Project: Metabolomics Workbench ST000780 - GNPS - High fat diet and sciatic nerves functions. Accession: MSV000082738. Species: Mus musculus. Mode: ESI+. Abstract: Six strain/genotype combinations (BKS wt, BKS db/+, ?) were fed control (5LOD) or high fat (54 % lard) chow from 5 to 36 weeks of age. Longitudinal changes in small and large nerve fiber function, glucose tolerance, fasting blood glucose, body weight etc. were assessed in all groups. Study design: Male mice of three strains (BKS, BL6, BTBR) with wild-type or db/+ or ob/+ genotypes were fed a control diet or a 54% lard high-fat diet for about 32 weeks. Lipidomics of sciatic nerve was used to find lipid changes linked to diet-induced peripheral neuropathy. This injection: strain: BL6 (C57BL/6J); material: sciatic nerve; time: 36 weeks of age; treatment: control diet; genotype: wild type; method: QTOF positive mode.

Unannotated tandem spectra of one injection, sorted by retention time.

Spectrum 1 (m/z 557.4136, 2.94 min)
89.060 7
133.086 4
177.113 5
357.072 5
358.064 9
358.080 5
374.103 6
451.266 8
495.231 6
496.966 4
499.399 4
540.261 5
548.904 28
557.419 100

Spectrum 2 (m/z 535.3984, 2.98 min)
89.061 4
116.967 7
133.085 8
195.036 25
221.137 4
294.314 17
312.314 10
363.175 19
394.339 7
398.047 9
504.273 10
517.332 8
526.888 30
535.397 100

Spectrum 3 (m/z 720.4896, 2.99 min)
89.059 3
363.308 3
364.314 5
371.237 8
510.300 5
596.283 3
599.193 6
605.554 46
605.582 4
623.508 29
640.533 100
660.193 11
720.486 18

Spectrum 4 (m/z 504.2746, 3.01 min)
161.961 5
195.039 3
310.139 3
310.233 3
414.841 6
443.226 74
461.240 21
504.275 100

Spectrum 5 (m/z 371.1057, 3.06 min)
59.062 62
73.050 15
116.969 51
195.034 100
250.969 9
250.978 11
266.999 35
268.261 15
281.050 9
310.997 27
329.005 48
353.038 34
355.062 11
355.074 21

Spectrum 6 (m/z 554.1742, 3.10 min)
73.048 3
207.032 11
223.064 31
266.999 20
281.050 23
297.086 5
341.019 4
355.069 71
371.101 100
519.139 5
537.147 9
554.174 21

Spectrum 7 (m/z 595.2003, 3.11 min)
59.063 37
401.191 14
414.950 6
414.968 8
441.158 7
449.248 11
475.000 6
489.175 8
510.290 21
515.397 10
533.279 15
535.203 12
535.268 12
595.197 100

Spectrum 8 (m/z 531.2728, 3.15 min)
111.047 2
119.086 49
133.064 8
235.146 4
243.101 2
263.126 11
307.111 4
397.197 6
411.165 2
411.185 7
531.273 100

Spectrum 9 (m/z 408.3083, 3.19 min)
81.020 12
149.024 10
164.106 7
178.119 9
195.122 8
206.151 8
220.168 6
221.175 68
250.178 100
266.172 39
309.043 7
362.302 18
406.292 21
408.308 76

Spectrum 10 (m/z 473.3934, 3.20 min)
88.076 92
116.968 14
195.035 100
209.154 5
232.987 7
237.083 14
237.096 5
279.093 56
293.000 3
338.316 6
473.394 54

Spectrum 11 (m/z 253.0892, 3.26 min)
59.063 43
114.951 3
116.968 71
134.979 6
195.036 100
253.088 12

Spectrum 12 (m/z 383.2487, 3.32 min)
195.035 4
309.209 11
323.225 100
324.227 3
341.234 4
341.251 5

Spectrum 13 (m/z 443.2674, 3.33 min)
195.034 3
309.209 68
323.226 100
324.224 4
327.225 5
339.013 5
341.238 14
383.250 27
383.277 6
443.270 53

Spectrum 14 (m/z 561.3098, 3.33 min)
217.018 100
367.278 15

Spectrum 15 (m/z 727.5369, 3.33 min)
309.208 22
323.226 13
327.221 7
383.248 10
383.258 4
442.993 5
443.272 26
607.495 16
635.501 9
667.513 100
668.536 6
685.509 5
727.532 7

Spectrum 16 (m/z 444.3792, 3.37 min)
59.063 73
310.212 2
311.295 13
324.228 3
444.379 100

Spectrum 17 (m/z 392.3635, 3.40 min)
59.063 100
71.087 5
113.060 40
116.977 6
149.023 62
150.028 30
167.034 13
168.043 5
204.191 12
205.200 4
234.200 27
250.206 10
271.942 33
392.362 51

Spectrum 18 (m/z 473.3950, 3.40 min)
88.077 100
116.967 6
195.039 30
237.080 10
244.188 4
279.088 7
279.098 5
314.257 5
473.389 78

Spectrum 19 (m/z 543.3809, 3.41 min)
149.073 8
261.129 4
294.293 6
336.288 22
413.322 100
525.368 31
525.394 4
543.382 25

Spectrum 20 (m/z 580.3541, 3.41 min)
116.969 12
134.980 3
195.036 100
580.361 24

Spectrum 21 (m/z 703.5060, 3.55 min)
89.061 3
133.090 2
177.116 2
184.069 4
184.087 3
221.141 3
339.317 2
353.216 1
537.150 2
555.174 2
605.547 6
694.991 9
695.010 2
703.501 100

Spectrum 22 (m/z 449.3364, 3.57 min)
59.063 100
116.968 6
195.037 12
232.991 6
254.998 8
279.092 5
342.302 9
359.206 7
388.976 4
430.943 10
432.341 17
449.333 62

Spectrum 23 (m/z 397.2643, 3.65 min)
88.077 69
149.024 38
150.027 18
195.033 11
216.946 9
256.965 24
262.153 7
277.033 18
323.224 100
323.247 15
337.088 14
380.207 16
380.225 9
397.269 65

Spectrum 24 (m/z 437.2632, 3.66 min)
59.063 45
111.091 6
195.040 22
256.964 55
317.030 4
339.287 6
354.909 6
389.235 15
389.254 3
392.297 5
419.243 23
419.380 5
420.316 3
437.260 100

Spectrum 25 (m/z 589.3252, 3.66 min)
59.063 18
100.111 6
195.032 6
196.041 3
201.045 29
231.098 2
395.071 53
427.010 5
448.377 3
484.358 4
529.308 4
572.338 9
589.327 100

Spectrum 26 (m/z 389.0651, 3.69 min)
116.968 29
134.978 4
195.036 100
371.054 19
389.065 6

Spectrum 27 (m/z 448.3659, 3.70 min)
129.056 18
147.064 5
195.035 14
196.039 6
254.086 7
267.271 5
341.304 70
367.336 8
383.312 15
395.311 11
395.330 9
413.324 100
431.335 72
448.364 41

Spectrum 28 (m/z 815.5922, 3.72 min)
323.226 27
341.234 4
397.261 11
415.273 7
457.284 100
663.522 11
681.530 11
755.568 40
815.590 88

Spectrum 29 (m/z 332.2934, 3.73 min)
58.070 5
91.057 9
149.060 6
186.123 3
207.037 11
279.215 7
315.248 6
332.290 100

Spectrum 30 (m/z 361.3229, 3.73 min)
58.075 4
81.073 4
95.088 6
163.077 4
251.259 4
267.262 7
268.276 4
269.274 15
287.281 7
287.294 5
341.300 7
342.217 4
343.309 100
361.321 34

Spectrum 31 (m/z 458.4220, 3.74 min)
83.088 3
100.112 25
323.220 31
324.228 100
342.233 5
342.253 6
397.267 4
398.267 9
458.419 21

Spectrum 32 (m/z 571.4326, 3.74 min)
89.064 5
99.123 3
133.088 18
133.101 2
177.110 10
178.112 1
243.150 2
309.190 2
562.916 45
571.428 100

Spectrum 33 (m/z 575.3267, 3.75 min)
217.018 100
381.295 11
575.327 20

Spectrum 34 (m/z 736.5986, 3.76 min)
267.267 11
268.271 11
341.304 46
342.307 59
343.310 34
359.314 63
360.318 93
361.321 55
376.341 34
377.345 56
378.289 96
378.347 32
557.442 100
736.595 14

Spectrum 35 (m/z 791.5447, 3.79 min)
323.226 23
341.238 3
397.263 10
415.272 10
433.238 8
489.310 2
606.550 5
663.524 17
681.532 22
755.570 34
791.546 100

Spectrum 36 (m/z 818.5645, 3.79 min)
323.226 17
341.236 2
397.263 6
460.259 63
663.521 2
681.530 2
755.574 5
756.570 5
818.565 100

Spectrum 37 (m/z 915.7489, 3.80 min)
378.290 45
557.443 100
557.943 4
736.599 28

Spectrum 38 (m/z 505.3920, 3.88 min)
85.106 4
89.060 7
133.086 8
177.114 10
195.037 24
311.243 10
314.001 4
341.336 4
362.222 4
459.287 4
488.332 4
496.873 57
503.303 9
505.393 100

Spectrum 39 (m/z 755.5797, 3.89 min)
323.226 100
341.236 22
380.212 9
397.130 7
397.270 74
415.273 70
489.305 8
561.332 6
561.357 12
591.295 16
663.515 86
663.546 13
681.496 6
681.532 80

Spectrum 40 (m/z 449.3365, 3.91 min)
59.062 100
114.095 5
116.969 23
170.915 6
195.034 12
244.818 6
255.004 23
255.096 9
330.925 6
364.901 5
372.981 6
381.305 8
431.016 6
449.335 93

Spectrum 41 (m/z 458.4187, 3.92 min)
55.056 3
83.087 4
100.113 100
264.191 6
323.227 34
324.230 93
341.242 4
342.237 5
397.258 3
398.268 26
458.417 34

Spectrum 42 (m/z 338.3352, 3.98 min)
59.063 8
100.113 13
116.968 19
144.104 10
195.036 51
256.261 6
279.090 7
280.098 25
303.231 5
303.294 12
321.192 6
321.247 7
321.308 40
338.335 100

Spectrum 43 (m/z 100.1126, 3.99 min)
53.043 5
55.057 100
83.088 73
100.114 56

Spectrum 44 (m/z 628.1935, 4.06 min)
223.062 22
267.000 20
281.049 17
297.080 8
341.018 17
355.070 74
371.101 100
389.107 5
429.087 14
445.121 20
593.158 9
611.160 3
628.188 49

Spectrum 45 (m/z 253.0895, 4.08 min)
59.063 40
116.968 65
134.978 5
195.036 100
253.091 10

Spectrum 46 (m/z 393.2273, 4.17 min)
57.072 6
113.134 7
149.023 100
150.026 93
151.029 47
167.029 8
168.035 11
169.041 12
272.943 12
280.155 7
281.163 4
321.904 6
376.220 8
393.231 20

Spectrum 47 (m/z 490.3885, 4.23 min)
83.088 5
100.112 67
149.021 5
195.037 8
391.289 3
391.318 5
393.311 2
455.325 4
473.286 4
490.384 100

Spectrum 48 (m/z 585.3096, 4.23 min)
116.967 12
195.036 100
585.308 17

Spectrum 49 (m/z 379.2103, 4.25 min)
149.026 100
184.989 13
195.037 20
196.943 35
214.953 94
256.963 28
256.999 32
258.946 40
258.964 33
279.092 46
280.098 64
318.989 17
319.181 17
361.298 18

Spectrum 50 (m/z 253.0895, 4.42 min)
59.063 41
116.968 69
134.978 6
195.036 100
253.089 11

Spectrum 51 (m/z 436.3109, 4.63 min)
98.975 2
374.272 11
376.288 67
394.302 9
419.308 6
436.309 100

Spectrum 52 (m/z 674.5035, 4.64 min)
184.073 98
185.079 7
185.092 5
232.980 12
277.018 5
336.133 7
336.234 6
337.212 6
338.340 46
467.390 17
549.023 20
554.339 7
570.318 100
656.519 5

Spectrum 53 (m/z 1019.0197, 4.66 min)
343.351 4
344.350 100
681.686 77
1019.023 14

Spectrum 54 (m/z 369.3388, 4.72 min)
57.050 1
85.103 4
95.087 5
313.306 3
324.329 20
351.226 3
369.337 100

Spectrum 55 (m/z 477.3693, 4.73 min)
59.063 66
116.982 5
195.031 23
477.370 100

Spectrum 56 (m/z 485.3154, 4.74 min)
131.007 3
195.034 5
351.257 100
369.262 18
425.301 6
485.314 100

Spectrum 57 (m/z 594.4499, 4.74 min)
125.000 9
184.073 55
397.359 3
397.385 3
415.390 5
485.386 6
487.059 13
487.200 6
594.444 100

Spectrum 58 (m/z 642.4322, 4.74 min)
119.085 29
369.229 8
385.299 5
513.193 17
568.248 10
582.277 7
625.308 8
625.327 42
625.355 10
625.404 100
642.438 45

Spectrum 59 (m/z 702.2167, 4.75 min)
223.066 7
266.996 11
281.053 21
297.080 14
341.016 28
355.071 43
371.075 4
371.102 43
429.091 39
445.115 28
643.285 21
644.305 8
667.179 15
702.211 100

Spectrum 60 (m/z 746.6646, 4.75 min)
184.072 5
360.325 46
408.020 4
409.329 100
605.538 4

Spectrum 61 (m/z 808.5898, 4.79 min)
307.239 4
325.253 6
335.238 8
353.248 32
371.261 34
389.268 25
533.306 6
621.299 9
623.511 4
629.506 11
644.293 7
773.553 100
791.570 8
808.586 82

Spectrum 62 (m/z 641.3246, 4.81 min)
455.128 3
511.191 10
512.195 14
567.254 5
568.255 14
623.316 7
624.318 100

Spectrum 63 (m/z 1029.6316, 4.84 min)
409.330 3
621.310 13
622.313 15
639.341 4
643.291 100
1029.629 42

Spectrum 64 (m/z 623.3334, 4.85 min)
223.051 18
224.055 10
272.210 10
279.114 9
280.116 12
336.180 15
337.183 13
435.161 7
454.128 21
455.128 29
510.186 53
511.190 100
566.250 18
567.254 80

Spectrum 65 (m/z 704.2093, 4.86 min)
343.016 18
355.069 28
356.073 11
357.067 29
371.102 20
372.102 13
373.099 29
429.089 12
431.087 21
445.121 12
447.118 23
644.295 74
669.175 15
704.213 100

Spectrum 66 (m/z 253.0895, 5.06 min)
59.063 37
114.953 4
116.968 71
134.978 6
195.036 100
253.089 10

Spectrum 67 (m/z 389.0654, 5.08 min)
116.968 32
134.979 4
195.037 100
371.054 22
389.067 7

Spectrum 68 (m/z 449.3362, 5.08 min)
59.063 100
116.965 18
195.036 28
255.000 35
414.273 9

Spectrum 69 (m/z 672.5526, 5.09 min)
253.190 3
307.240 5
325.247 2
335.236 7
353.249 6
396.295 4
414.302 10
432.312 27
443.366 5
555.438 2
570.287 2
655.305 2
655.538 2
672.553 100

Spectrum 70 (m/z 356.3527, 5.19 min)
100.113 5
118.125 1
121.093 1
161.095 1
168.881 1
236.981 4
253.145 5
282.280 2
283.262 24
338.337 1
339.182 2
339.229 2
339.344 12
356.355 100

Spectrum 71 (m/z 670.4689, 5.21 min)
119.086 18
135.081 4
195.036 3
239.236 22
367.285 8
385.295 52
501.354 28
519.370 73
653.392 5
653.438 100
670.463 67

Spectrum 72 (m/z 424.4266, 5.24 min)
59.062 100
59.072 16
89.058 17
100.110 5
133.081 10
149.023 44
195.040 15
239.143 8
366.366 5
407.271 39
407.345 47
407.379 11
424.425 98

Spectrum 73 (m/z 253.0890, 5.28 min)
59.063 40
114.953 4
116.968 79
134.979 6
195.036 100
253.088 11

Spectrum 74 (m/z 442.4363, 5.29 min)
59.062 100
384.306 34
442.433 69

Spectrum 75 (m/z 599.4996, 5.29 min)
89.061 1
115.053 1
119.089 1
133.086 2
177.109 2
195.038 1
239.228 3
313.273 9
599.502 100

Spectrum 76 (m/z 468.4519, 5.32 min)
59.062 58
100.119 3
127.112 4
129.138 5
133.092 5
177.108 3
177.114 4
274.212 3
283.180 14
380.392 11
451.360 9
451.379 7
451.462 9
468.454 100

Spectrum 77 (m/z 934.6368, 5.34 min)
415.175 7
471.236 8
527.299 15
563.227 4
581.237 8
619.291 4
637.301 12
639.425 3
675.352 8
693.361 18
731.413 11
749.426 27
805.486 8
934.639 100

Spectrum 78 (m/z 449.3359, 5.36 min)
59.062 100
116.968 13
170.908 8
195.035 21
196.910 5
255.000 38
262.840 4
268.960 4
329.964 7
330.935 17
346.931 12
368.336 9
388.972 11
431.007 19

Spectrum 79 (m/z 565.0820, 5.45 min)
116.969 5
195.036 30
268.952 3
310.992 6
329.007 12
353.049 4
371.053 100
565.083 8

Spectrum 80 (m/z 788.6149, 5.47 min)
184.073 12
599.499 5
601.516 10
602.518 15
603.524 100
788.613 47

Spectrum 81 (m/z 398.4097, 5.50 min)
59.063 100
100.113 5
340.360 7
381.225 4
381.287 4

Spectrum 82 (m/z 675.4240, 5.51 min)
86.097 1
184.073 19
195.036 1
265.271 1
493.501 1
657.532 3
675.422 100

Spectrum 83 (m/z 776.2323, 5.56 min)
223.064 7
266.999 8
281.050 20
297.081 6
341.018 18
355.069 45
371.100 45
415.034 3
429.086 23
445.120 25
503.107 15
519.138 6
741.198 15
776.229 100

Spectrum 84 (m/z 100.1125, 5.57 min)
53.042 5
55.057 100
83.087 77
100.114 57

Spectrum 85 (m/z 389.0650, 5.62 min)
116.968 29
134.979 4
195.036 100
371.054 20
389.063 6

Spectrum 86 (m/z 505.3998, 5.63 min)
59.063 63
195.032 2
505.400 100

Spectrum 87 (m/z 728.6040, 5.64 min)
124.999 4
184.073 100
264.267 21
282.278 4
313.275 10
339.289 13
390.278 9
530.536 9
545.444 8
548.542 33
566.558 4
599.503 76
669.433 10
710.590 65

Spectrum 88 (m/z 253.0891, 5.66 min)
59.063 49
88.938 3
116.968 75
134.979 6
195.036 100
253.090 10

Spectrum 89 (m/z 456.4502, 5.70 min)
59.062 57
232.981 23
292.020 60
316.921 10
344.932 7
352.060 12
356.973 19
358.959 18
368.291 26
398.338 18
421.263 12
439.275 6
439.362 24
456.452 100

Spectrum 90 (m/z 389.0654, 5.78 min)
116.968 27
134.978 4
195.036 100
371.054 18
389.064 6

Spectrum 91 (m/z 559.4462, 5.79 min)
59.062 38
59.074 7
83.085 4
172.114 10
176.167 8
559.447 100
